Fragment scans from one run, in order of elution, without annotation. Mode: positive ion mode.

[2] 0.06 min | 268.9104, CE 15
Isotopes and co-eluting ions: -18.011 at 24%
m=108.028 i=0.272
m=132.903 i=0.375
m=134.140 i=0.347
m=139.865 i=0.272
m=167.937 i=0.300
m=180.910 i=0.291
m=183.891 i=0.300
m=191.876 i=0.328
m=203.138 i=0.272
m=210.883 i=1.000
m=212.869 i=0.365
m=227.808 i=0.459
m=230.889 i=0.281
m=253.034 i=0.328

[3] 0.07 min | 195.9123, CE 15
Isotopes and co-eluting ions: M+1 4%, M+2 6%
m=115.965 i=0.643
m=117.071 i=1.000
m=135.118 i=0.536
m=136.934 i=0.821
m=138.068 i=0.571
m=138.125 i=0.857
m=138.969 i=0.786
m=139.966 i=0.679
m=143.086 i=0.786
m=151.805 i=0.750
m=154.906 i=0.679
m=157.973 i=0.568
m=172.860 i=0.536

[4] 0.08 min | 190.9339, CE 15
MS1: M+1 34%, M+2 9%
m=107.051 i=1.000
m=116.932 i=0.312
m=121.985 i=0.333
m=127.007 i=0.438
m=135.044 i=0.812
m=152.064 i=0.458
m=185.923 i=0.562

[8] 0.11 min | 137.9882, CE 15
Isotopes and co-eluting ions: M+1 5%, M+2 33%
m=113.967 i=0.350
m=114.846 i=1.000
m=121.031 i=0.397
m=122.063 i=0.775
m=135.078 i=0.700

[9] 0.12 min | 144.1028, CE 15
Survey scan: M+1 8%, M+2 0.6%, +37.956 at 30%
m=144.099 i=0.427
m=144.104 i=1.000

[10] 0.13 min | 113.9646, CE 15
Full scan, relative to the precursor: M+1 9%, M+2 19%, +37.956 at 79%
m=104.101 i=1.000

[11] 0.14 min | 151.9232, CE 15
m=128.979 i=1.000

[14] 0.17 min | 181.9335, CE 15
m=115.029 i=0.357
m=115.088 i=1.000
m=134.965 i=0.250
m=136.002 i=0.268
m=150.871 i=0.339
m=158.842 i=0.982
m=173.111 i=0.428
m=176.899 i=0.589

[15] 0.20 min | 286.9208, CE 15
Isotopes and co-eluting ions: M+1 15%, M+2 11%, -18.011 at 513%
m=127.864 i=0.077
m=167.915 i=0.057
m=192.869 i=0.067
m=209.872 i=0.865
m=210.873 i=0.422
m=210.884 i=0.146
m=211.870 i=0.188
m=212.883 i=0.078
m=219.882 i=0.072
m=227.884 i=1.000
m=229.875 i=0.148
m=245.893 i=0.124
m=250.901 i=0.151
m=269.914 i=0.059

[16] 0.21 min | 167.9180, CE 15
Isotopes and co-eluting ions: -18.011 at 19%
m=112.957 i=1.000
m=116.931 i=0.808

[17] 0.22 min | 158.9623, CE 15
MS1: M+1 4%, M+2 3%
m=113.961 i=1.000
m=117.059 i=0.919

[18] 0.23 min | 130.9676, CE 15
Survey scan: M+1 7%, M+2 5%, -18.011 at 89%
m=130.061 i=1.000

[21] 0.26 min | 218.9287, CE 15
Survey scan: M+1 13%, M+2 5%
m=115.055 i=0.511
m=117.909 i=0.598
m=118.918 i=0.439
m=128.064 i=0.689
m=133.912 i=0.443
m=136.943 i=0.755
m=140.989 i=0.866
m=150.915 i=0.754
m=152.935 i=0.578
m=157.871 i=0.578
m=159.976 i=0.533
m=177.050 i=0.578
m=187.831 i=1.000
m=192.152 i=0.556

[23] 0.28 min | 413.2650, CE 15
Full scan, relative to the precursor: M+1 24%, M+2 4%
m=193.208 i=0.603
m=197.923 i=0.476
m=249.836 i=1.000
m=265.850 i=0.730
m=267.843 i=0.508
m=293.831 i=0.698
m=301.138 i=0.428
m=319.776 i=0.397
m=321.091 i=0.492
m=327.813 i=0.428
m=339.827 i=0.873
m=352.109 i=0.889
m=355.822 i=0.428
m=366.826 i=0.540

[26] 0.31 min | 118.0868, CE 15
m=104.368 i=0.500
m=108.895 i=0.718
m=109.219 i=1.000

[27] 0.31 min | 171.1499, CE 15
m=112.960 i=0.657
m=113.963 i=0.421
m=118.067 i=0.421
m=118.920 i=0.395
m=120.954 i=0.631
m=149.007 i=0.526
m=154.066 i=1.000
m=156.963 i=0.737

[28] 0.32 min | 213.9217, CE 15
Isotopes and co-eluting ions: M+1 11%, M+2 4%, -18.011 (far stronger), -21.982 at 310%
m=113.963 i=0.500
m=127.076 i=0.326
m=128.062 i=0.343
m=133.910 i=0.391
m=148.936 i=0.478
m=149.904 i=0.478
m=156.891 i=0.304
m=167.092 i=0.478
m=168.927 i=0.429
m=206.942 i=1.000
m=211.810 i=0.826

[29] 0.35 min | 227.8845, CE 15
m=115.923 i=0.094
m=132.905 i=0.431
m=149.908 i=1.000
m=150.906 i=0.110
m=150.915 i=0.258
m=151.923 i=0.101
m=163.110 i=0.075
m=167.918 i=0.557
m=168.890 i=0.104
m=168.925 i=0.222
m=168.930 i=0.090
m=189.876 i=0.186
m=190.933 i=0.179
m=193.987 i=0.082

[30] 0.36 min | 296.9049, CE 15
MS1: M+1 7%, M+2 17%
m=167.916 i=0.265
m=167.977 i=0.148
m=170.931 i=0.123
m=208.881 i=0.154
m=209.873 i=1.000
m=215.006 i=0.161
m=229.900 i=0.154
m=233.882 i=0.161
m=239.912 i=0.148
m=240.957 i=0.173
m=255.878 i=0.130
m=257.876 i=0.130
m=264.238 i=0.136
m=281.722 i=0.111

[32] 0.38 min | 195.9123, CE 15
m=112.957 i=0.491
m=118.919 i=0.418
m=134.907 i=0.836
m=136.046 i=0.345
m=137.954 i=0.418
m=138.953 i=0.563
m=138.964 i=1.000
m=139.042 i=0.273
m=140.963 i=0.291
m=148.993 i=0.345
m=156.097 i=0.305
m=156.968 i=0.309
m=186.207 i=0.309

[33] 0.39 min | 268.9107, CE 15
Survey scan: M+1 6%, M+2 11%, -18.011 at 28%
m=132.904 i=0.414
m=148.920 i=0.483
m=150.916 i=0.828
m=166.933 i=0.276
m=167.916 i=0.368
m=168.923 i=0.264
m=195.910 i=0.506
m=196.876 i=0.402
m=198.930 i=0.333
m=202.861 i=0.483
m=209.881 i=0.333
m=210.883 i=1.000
m=211.791 i=0.356
m=234.733 i=0.345

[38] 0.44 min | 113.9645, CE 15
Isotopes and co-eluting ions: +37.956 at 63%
m=107.264 i=1.000
m=108.629 i=0.800

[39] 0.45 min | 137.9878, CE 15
m=104.671 i=1.000
m=131.771 i=0.676

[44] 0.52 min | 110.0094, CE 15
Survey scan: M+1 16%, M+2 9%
m=104.018 i=1.000
m=104.472 i=0.846

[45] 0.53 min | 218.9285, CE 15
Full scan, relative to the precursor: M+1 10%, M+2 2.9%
m=109.965 i=0.814
m=118.921 i=1.000
m=119.088 i=0.330
m=134.930 i=0.567
m=135.985 i=0.423
m=153.914 i=0.340
m=162.920 i=0.361
m=163.114 i=0.577
m=166.028 i=0.351
m=182.965 i=0.608
m=192.917 i=0.402
m=198.884 i=0.361
m=211.062 i=0.649
m=211.820 i=0.340

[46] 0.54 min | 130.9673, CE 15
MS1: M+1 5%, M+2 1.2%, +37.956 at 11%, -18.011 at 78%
m=109.862 i=0.667
m=115.998 i=1.000

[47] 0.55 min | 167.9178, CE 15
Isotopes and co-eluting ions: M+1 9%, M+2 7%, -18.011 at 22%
m=101.019 i=1.000
m=110.008 i=0.268
m=112.923 i=0.618
m=122.915 i=0.154
m=126.972 i=0.196
m=129.019 i=0.268
m=131.013 i=0.319
m=135.017 i=0.144
m=154.985 i=0.278
m=165.075 i=0.206

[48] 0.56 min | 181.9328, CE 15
m=100.977 i=0.176
m=108.934 i=0.248
m=114.956 i=0.382
m=120.966 i=0.206
m=121.954 i=0.217
m=126.936 i=0.165
m=126.975 i=1.000
m=140.962 i=0.279
m=142.950 i=0.165
m=143.868 i=0.145
m=144.007 i=0.207
m=170.815 i=0.196

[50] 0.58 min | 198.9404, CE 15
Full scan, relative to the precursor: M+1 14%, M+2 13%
m=108.964 i=1.000
m=110.071 i=0.458
m=110.075 i=0.537
m=112.924 i=0.607
m=117.072 i=0.440
m=120.080 i=0.476
m=121.041 i=0.667
m=125.939 i=0.381
m=128.981 i=0.786
m=137.036 i=0.428
m=140.919 i=0.662
m=140.932 i=0.369
m=158.925 i=0.388
m=175.035 i=0.393

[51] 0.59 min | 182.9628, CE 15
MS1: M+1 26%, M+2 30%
m=109.965 i=0.561
m=122.994 i=0.537
m=126.010 i=1.000
m=126.971 i=0.480
m=144.993 i=0.780
m=156.041 i=0.488
m=170.976 i=0.633

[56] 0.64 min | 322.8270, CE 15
m=159.813 i=0.123
m=161.137 i=0.175
m=164.931 i=0.116
m=170.141 i=0.114
m=180.892 i=0.351
m=180.903 i=1.000
m=186.910 i=0.280
m=196.871 i=0.284
m=196.882 i=0.161
m=202.885 i=0.543
m=218.859 i=0.156
m=245.989 i=0.210
m=300.767 i=0.124
m=322.828 i=0.130

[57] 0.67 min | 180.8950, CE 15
m=100.079 i=0.350
m=110.057 i=1.000
m=178.163 i=0.262

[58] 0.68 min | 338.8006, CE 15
m=129.904 i=0.126
m=148.115 i=0.134
m=164.926 i=0.171
m=164.932 i=0.341
m=180.903 i=0.296
m=182.079 i=1.000
m=182.084 i=0.258
m=186.913 i=0.198
m=196.876 i=0.171
m=198.876 i=0.204
m=214.055 i=0.145
m=214.063 i=0.108
m=215.124 i=0.148
m=225.097 i=0.137

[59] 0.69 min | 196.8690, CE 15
m=109.992 i=0.761
m=118.922 i=0.804
m=119.630 i=1.000
m=151.080 i=0.348

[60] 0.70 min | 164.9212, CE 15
m=100.112 i=1.000
m=123.055 i=0.438
m=138.053 i=0.781

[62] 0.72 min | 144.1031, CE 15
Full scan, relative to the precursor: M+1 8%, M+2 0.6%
m=102.056 i=0.021
m=144.103 i=1.000

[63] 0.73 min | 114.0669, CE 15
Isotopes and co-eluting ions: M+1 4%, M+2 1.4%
m=114.066 i=1.000
m=114.094 i=0.297

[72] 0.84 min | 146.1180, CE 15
m=103.059 i=0.577
m=105.070 i=0.829
m=110.061 i=0.793
m=117.058 i=0.505
m=120.047 i=0.865
m=127.097 i=0.901
m=128.052 i=0.901
m=133.074 i=1.000
m=143.093 i=0.793

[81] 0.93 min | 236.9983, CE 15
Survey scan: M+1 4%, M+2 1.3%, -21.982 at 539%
m=108.055 i=0.236
m=110.035 i=0.261
m=125.964 i=0.338
m=128.111 i=0.243
m=136.987 i=0.222
m=139.051 i=0.220
m=141.914 i=0.204
m=147.056 i=0.420
m=150.053 i=0.248
m=156.011 i=0.210
m=174.121 i=0.306
m=196.097 i=1.000
m=204.064 i=0.363
m=231.093 i=0.204

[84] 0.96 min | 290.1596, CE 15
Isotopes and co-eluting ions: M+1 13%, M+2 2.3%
m=101.077 i=0.159
m=111.046 i=1.000
m=115.965 i=0.275
m=126.068 i=0.198
m=129.058 i=0.275
m=129.102 i=0.792
m=131.067 i=0.159
m=144.105 i=0.174
m=145.061 i=0.159
m=155.061 i=0.150
m=181.118 i=0.198
m=203.054 i=0.155
m=213.077 i=0.366
m=262.176 i=0.155

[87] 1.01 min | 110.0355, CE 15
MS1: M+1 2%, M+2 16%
m=110.061 i=1.000

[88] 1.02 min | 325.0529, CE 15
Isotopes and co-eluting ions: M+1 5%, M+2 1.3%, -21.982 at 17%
m=109.053 i=0.651
m=110.072 i=0.407
m=124.038 i=0.349
m=132.083 i=0.384
m=136.086 i=0.628
m=149.017 i=0.349
m=149.073 i=0.423
m=150.055 i=1.000
m=152.071 i=0.358
m=156.034 i=0.896
m=195.087 i=0.640
m=199.026 i=0.360
m=283.096 i=0.558
m=318.134 i=0.442

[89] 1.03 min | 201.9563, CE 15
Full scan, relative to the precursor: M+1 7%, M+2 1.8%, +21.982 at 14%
m=111.030 i=0.722
m=114.058 i=0.759
m=115.913 i=0.519
m=127.088 i=0.741
m=128.053 i=0.554
m=130.066 i=1.000
m=142.067 i=0.648
m=144.103 i=0.629
m=145.915 i=0.537
m=145.976 i=0.926
m=146.071 i=0.537
m=158.124 i=0.463
m=176.074 i=0.518
m=185.139 i=0.648

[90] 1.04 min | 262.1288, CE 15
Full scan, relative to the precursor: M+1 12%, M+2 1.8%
m=106.909 i=0.465
m=111.076 i=0.337
m=116.069 i=0.465
m=120.053 i=0.558
m=125.996 i=0.360
m=136.077 i=0.512
m=153.009 i=0.314
m=168.091 i=0.372
m=174.048 i=0.477
m=205.004 i=0.384
m=217.062 i=0.384
m=220.107 i=0.326
m=246.126 i=0.337
m=262.128 i=1.000

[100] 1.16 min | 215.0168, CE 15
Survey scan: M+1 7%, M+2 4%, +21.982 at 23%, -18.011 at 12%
m=118.920 i=0.438
m=136.038 i=0.475
m=136.076 i=1.000
m=136.931 i=0.462
m=144.100 i=0.438
m=145.076 i=0.421
m=149.071 i=0.350
m=149.085 i=0.337
m=168.081 i=0.337
m=169.134 i=0.400
m=171.082 i=0.600
m=183.008 i=0.363
m=200.105 i=0.600
m=203.026 i=0.723

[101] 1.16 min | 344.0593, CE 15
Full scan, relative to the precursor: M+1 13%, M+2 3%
m=100.076 i=0.725
m=109.984 i=0.520
m=118.922 i=0.945
m=136.931 i=0.599
m=138.937 i=0.583
m=150.094 i=1.000
m=169.929 i=0.662
m=174.913 i=0.614
m=201.960 i=0.630
m=213.863 i=0.520
m=219.015 i=0.756
m=264.974 i=0.551
m=299.995 i=0.614
m=301.063 i=0.551

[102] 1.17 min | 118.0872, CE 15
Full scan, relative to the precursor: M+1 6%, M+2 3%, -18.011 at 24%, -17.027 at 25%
m=107.264 i=0.508
m=118.086 i=1.000

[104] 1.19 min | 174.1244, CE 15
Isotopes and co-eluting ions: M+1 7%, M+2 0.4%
m=103.055 i=0.089
m=111.863 i=0.117
m=112.021 i=0.089
m=115.054 i=0.190
m=118.068 i=0.113
m=132.067 i=0.130
m=135.060 i=0.101
m=149.075 i=0.130
m=153.157 i=0.288
m=156.961 i=0.126
m=159.057 i=0.186
m=161.074 i=0.142
m=164.854 i=0.097
m=174.124 i=1.000

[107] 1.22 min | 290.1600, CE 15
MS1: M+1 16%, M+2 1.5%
m=101.062 i=0.986
m=110.978 i=0.969
m=111.047 i=0.912
m=120.056 i=0.953
m=144.032 i=0.953
m=144.104 i=0.735
m=144.958 i=0.635
m=159.094 i=0.752
m=173.040 i=0.602
m=182.040 i=0.652
m=215.087 i=1.000
m=215.092 i=0.590
m=216.094 i=0.835
m=247.789 i=0.769

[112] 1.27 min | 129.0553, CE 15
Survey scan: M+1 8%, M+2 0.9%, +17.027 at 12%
m=102.050 i=0.197
m=114.029 i=0.149
m=114.033 i=0.803
m=129.054 i=1.000

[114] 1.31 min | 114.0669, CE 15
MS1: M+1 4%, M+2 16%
m=114.063 i=1.000

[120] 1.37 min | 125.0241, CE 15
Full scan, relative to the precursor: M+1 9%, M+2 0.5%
m=124.074 i=1.000

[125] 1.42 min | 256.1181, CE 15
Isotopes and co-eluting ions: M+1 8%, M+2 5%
m=108.046 i=1.000
m=109.050 i=0.388
m=136.929 i=0.446
m=142.048 i=0.459
m=142.975 i=0.506
m=149.022 i=0.557
m=149.028 i=0.447
m=149.077 i=0.376
m=159.042 i=0.388
m=174.996 i=0.412
m=195.949 i=0.400
m=209.089 i=0.435
m=240.087 i=0.671
m=256.117 i=0.765

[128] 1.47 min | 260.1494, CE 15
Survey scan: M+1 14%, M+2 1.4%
m=114.067 i=1.000
m=141.030 i=0.045
m=148.040 i=0.140
m=154.921 i=0.044
m=186.112 i=0.044

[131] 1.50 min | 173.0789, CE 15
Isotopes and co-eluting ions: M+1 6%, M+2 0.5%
m=128.048 i=0.173
m=128.069 i=0.249
m=130.066 i=1.000
m=131.071 i=0.254
m=132.043 i=0.232
m=132.047 i=0.471
m=132.158 i=0.151
m=136.080 i=0.135
m=139.003 i=0.257
m=148.088 i=0.141
m=151.129 i=0.106
m=158.062 i=0.205
m=159.068 i=0.108
m=159.982 i=0.141

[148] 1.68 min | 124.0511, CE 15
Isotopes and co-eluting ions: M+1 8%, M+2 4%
m=100.263 i=1.000

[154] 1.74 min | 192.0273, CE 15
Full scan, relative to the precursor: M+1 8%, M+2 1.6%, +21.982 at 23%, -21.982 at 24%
m=107.061 i=0.126
m=119.074 i=0.140
m=121.065 i=0.178
m=124.052 i=1.000
m=132.070 i=0.156
m=134.062 i=0.308
m=135.091 i=0.170
m=136.075 i=0.198
m=146.061 i=0.537
m=149.046 i=0.599
m=149.070 i=0.154
m=150.049 i=0.126
m=150.054 i=0.287
m=167.077 i=0.162

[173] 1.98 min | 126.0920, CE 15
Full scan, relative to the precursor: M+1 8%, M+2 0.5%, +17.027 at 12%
m=117.836 i=1.000

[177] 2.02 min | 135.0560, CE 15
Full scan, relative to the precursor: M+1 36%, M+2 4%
m=102.078 i=0.404
m=106.065 i=0.310
m=107.049 i=0.333
m=107.062 i=0.263
m=108.080 i=0.368
m=109.052 i=0.333
m=111.093 i=0.281
m=116.049 i=1.000
m=119.034 i=0.351
m=120.044 i=0.597
m=121.029 i=0.386
m=123.013 i=0.351
m=131.083 i=0.474
m=133.079 i=0.275

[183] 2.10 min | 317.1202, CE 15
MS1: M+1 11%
m=111.082 i=0.189
m=121.063 i=0.115
m=121.067 i=0.167
m=129.079 i=0.083
m=139.077 i=1.000
m=140.076 i=0.090
m=144.044 i=0.385
m=144.102 i=0.293
m=145.046 i=0.080
m=157.088 i=0.329
m=158.064 i=0.088
m=196.076 i=0.091
m=241.106 i=0.156
m=317.120 i=0.690

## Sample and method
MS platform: Waters SYNAPT G2-S
